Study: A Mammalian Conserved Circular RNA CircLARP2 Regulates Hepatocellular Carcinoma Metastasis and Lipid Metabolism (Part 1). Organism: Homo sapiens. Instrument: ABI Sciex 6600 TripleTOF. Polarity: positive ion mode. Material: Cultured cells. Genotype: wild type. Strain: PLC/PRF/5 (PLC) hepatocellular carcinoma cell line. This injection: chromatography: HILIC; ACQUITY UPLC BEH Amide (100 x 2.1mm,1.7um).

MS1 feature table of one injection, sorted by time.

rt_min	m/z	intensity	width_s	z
7.31	339.137	9.0e3	3	-
7.31	529.059	8.2e3	5	1
7.31	405.196	7.9e3	3	1
7.31	244.092	6.2e3	5	-
7.31	247.094	4.0e3	4	-
7.31	290.098	3.9e3	12	-
7.31	385.170	2.7e3	10	-
7.31	310.113	2.6e3	8	-
7.31	328.101	2.6e3	3	-
7.31	483.118	1.9e3	4	-
7.32	245.042	4.7e3	11	1
7.32	303.135	3.5e3	8	1
7.32	357.053	3.1e3	4	-
7.32	511.048	2.6e3	3	-
7.32	448.117	2.4e3	6	-
7.32	1068.111	2.1e3	6	-
7.33	572.062	3.9e3	4	1
7.33	245.077	2.6e3	7	-
7.33	173.020	2.4e3	4	-
7.33	1034.068	1.9e3	6	1
7.34	1012.087	1.0e4	5	1
7.34	261.034	5.6e3	4	-
7.34	811.165	5.5e3	5	1
7.34	538.150	4.9e3	4	-
7.34	565.134	4.1e3	6	-
7.34	222.096	4.0e3	5	-
7.34	292.982	3.9e3	6	-
7.34	646.038	3.9e3	8	1
7.34	826.033	3.6e3	5	1
7.34	274.972	3.3e3	5	-
7.34	227.067	2.9e3	7	-
7.34	503.185	2.5e3	5	1
7.34	137.631	2.0e3	5	-
7.34	114.054	1.9e3	6	-
7.34	846.956	1.9e3	6	-
7.36	98.059	1.4e4	5	1
7.36	97.028	1.3e4	6	1
7.36	127.038	1.2e4	5	-
7.36	109.028	8.2e3	5	-
7.36	338.340	7.5e3	7	1
7.36	150.053	6.8e3	4	-
7.36	84.044	5.9e3	6	-
7.36	325.041	4.6e3	4	-
7.36	389.152	4.4e3	5	1
7.36	420.163	3.9e3	8	1
7.36	307.030	3.9e3	4	-
7.36	203.459	2.7e3	5	-
7.36	81.033	2.6e3	6	-
7.36	122.060	2.6e3	3	-
7.36	300.105	2.5e3	5	-
7.36	69.033	2.2e3	4	-
7.36	68.049	2.1e3	5	-
7.36	124.039	2.0e3	4	-
7.36	574.220	1.9e3	5	1
7.37	610.243	1.1e4	6	1
7.37	108.044	8.4e3	4	-
7.37	257.931	5.7e3	5	-
7.37	442.962	5.7e3	7	-
7.37	420.157	4.4e3	11	1
7.37	80.048	3.6e3	5	-
7.37	60.043	2.4e3	5	-
7.37	185.504	2.0e3	6	-
7.38	830.993	9.9e3	6	1
7.38	203.048	4.7e3	55	-
7.38	852.970	3.0e3	7	1
7.39	284.077	2.9e3	9	-
7.39	440.162	2.1e3	7	-
7.40	292.111	4.3e3	8	-
7.41	378.068	8.2e3	4	-
7.41	483.073	7.8e3	5	2
7.41	264.038	7.2e3	6	-
7.41	965.138	4.7e3	3	-
7.41	333.139	3.2e3	6	-
7.41	425.200	2.9e3	7	-
7.41	452.184	2.6e3	4	-
7.41	345.138	2.4e3	17	-
7.41	888.474	2.2e3	4	-
7.41	268.101	2.0e3	4	-
7.43	343.232	1.2e4	8	1
7.43	511.092	9.9e3	4	1
7.43	376.169	4.4e3	4	-
7.43	833.456	3.8e3	4	3
7.43	652.048	3.2e3	9	-
7.43	258.665	3.1e3	6	-
7.43	574.299	2.9e3	10	3
7.43	465.227	2.1e3	6	1
7.44	285.117	1.1e4	8	1
7.45	641.235	7.2e3	4	1
7.45	267.024	3.9e3	8	-
7.45	250.092	3.4e3	8	-
7.45	619.254	3.1e3	3	-
7.45	547.244	2.3e3	6	1
7.45	451.236	2.3e3	6	-
7.45	486.216	2.0e3	4	1
7.45	742.281	2.0e3	3	-
7.46	387.197	7.6e3	9	1
7.46	370.051	7.1e3	6	1
7.46	320.032	3.9e3	6	-
7.46	365.134	3.4e3	11	-
7.46	545.920	3.0e3	4	3
7.46	657.210	1.9e3	4	-
7.46	553.249	1.8e3	4	3
7.47	818.377	8.0e3	4	2
7.47	271.103	7.2e3	8	1
7.47	862.734	2.5e3	5	3
7.47	355.153	2.2e3	6	-
7.47	870.062	2.1e3	5	3
7.49	175.118	1.3e4	7	1
7.49	399.142	1.2e4	7	1
7.49	191.066	9.0e3	5	-
7.49	83.060	5.4e3	10	-
7.49	134.043	4.8e3	5	-
7.49	439.595	2.4e3	5	-
7.49	173.053	2.2e3	4	-
7.50	314.084	1.2e4	3	1
7.50	274.092	8.9e3	5	-
7.50	362.013	6.5e3	3	-
7.50	637.133	4.9e3	4	-
7.50	330.057	3.8e3	4	1
7.50	736.723	2.3e3	4	-
7.50	345.247	2.1e3	10	-
7.50	447.064	1.8e3	5	-
7.50	1093.589	1.8e3	3	2
7.51	329.038	2.3e3	4	-
7.52	359.154	2.1e3	6	-
7.54	942.106	9.2e3	4	1
7.54	426.045	5.9e3	17	-
7.54	292.102	4.8e3	6	-
7.54	243.041	4.3e3	5	-
7.54	173.020	4.3e3	14	-
7.54	499.111	4.1e3	6	1
7.54	412.081	4.1e3	5	-
7.54	318.127	3.1e3	9	-
7.54	224.064	2.1e3	8	-
7.54	214.016	2.0e3	5	-
7.55	249.053	1.6e4	45	-
7.55	589.041	1.3e4	7	1
7.55	368.107	9.3e3	4	-
7.55	250.036	4.3e3	9	-
7.55	224.067	3.9e3	4	-
7.55	235.071	3.9e3	5	-
7.55	271.037	3.6e3	7	-
7.55	284.079	3.6e3	5	-
7.55	381.116	2.6e3	9	-
7.55	346.990	2.5e3	12	-
7.55	310.041	2.3e3	7	-
7.55	409.136	2.2e3	3	-
7.55	342.068	2.1e3	5	-
7.55	310.111	1.9e3	9	-
7.56	298.112	1.5e4	4	1
7.56	292.981	1.4e4	5	-
7.56	567.059	1.3e4	6	1
7.56	144.064	1.0e4	4	-
7.56	510.119	1.0e4	4	1
7.56	168.066	9.6e3	4	-
7.56	274.971	9.4e3	6	-
7.56	97.028	9.0e3	6	-
7.56	830.990	6.9e3	6	1
7.56	227.064	4.9e3	4	-
7.56	442.962	4.2e3	7	-
7.56	126.053	4.0e3	4	-
7.56	264.105	3.9e3	7	-
7.56	346.124	3.6e3	7	-
7.56	826.038	3.4e3	5	-
7.56	249.106	3.3e3	9	-
7.56	382.099	3.1e3	10	-
7.56	187.076	3.1e3	5	-
7.56	96.044	2.7e3	4	-
7.56	605.013	2.5e3	6	-
7.56	460.162	2.4e3	4	-
7.56	261.053	2.0e3	4	-
7.56	220.081	2.0e3	12	-
7.57	528.188	6.8e3	3	1
7.57	749.278	5.5e3	3	1
7.57	282.116	4.2e3	12	-
7.57	195.015	4.1e3	6	-
7.57	90.054	3.3e3	6	-
7.57	852.966	3.2e3	7	1
7.57	662.091	3.1e3	4	-
7.57	778.098	3.0e3	3	1
7.57	390.160	2.1e3	7	-
7.57	332.189	2.0e3	25	-
7.57	276.144	1.8e3	4	-
7.58	114.065	1.3e4	6	1
7.58	194.031	1.0e4	5	-
7.58	550.124	6.9e3	7	1
7.58	290.020	5.5e3	5	-
7.58	616.039	5.2e3	6	1
7.58	456.209	3.7e3	4	1
7.58	852.974	3.5e3	6	1
7.58	482.579	3.2e3	3	2
7.58	270.097	2.1e3	6	-
7.60	559.103	4.6e3	5	1
7.60	364.704	2.8e3	6	-
7.60	559.221	2.4e3	4	-
7.60	638.021	2.1e3	6	-
7.60	262.127	1.9e3	10	-
7.61	148.060	1.6e4	4	-
7.61	279.686	4.0e3	12	-
7.61	216.015	4.0e3	9	-
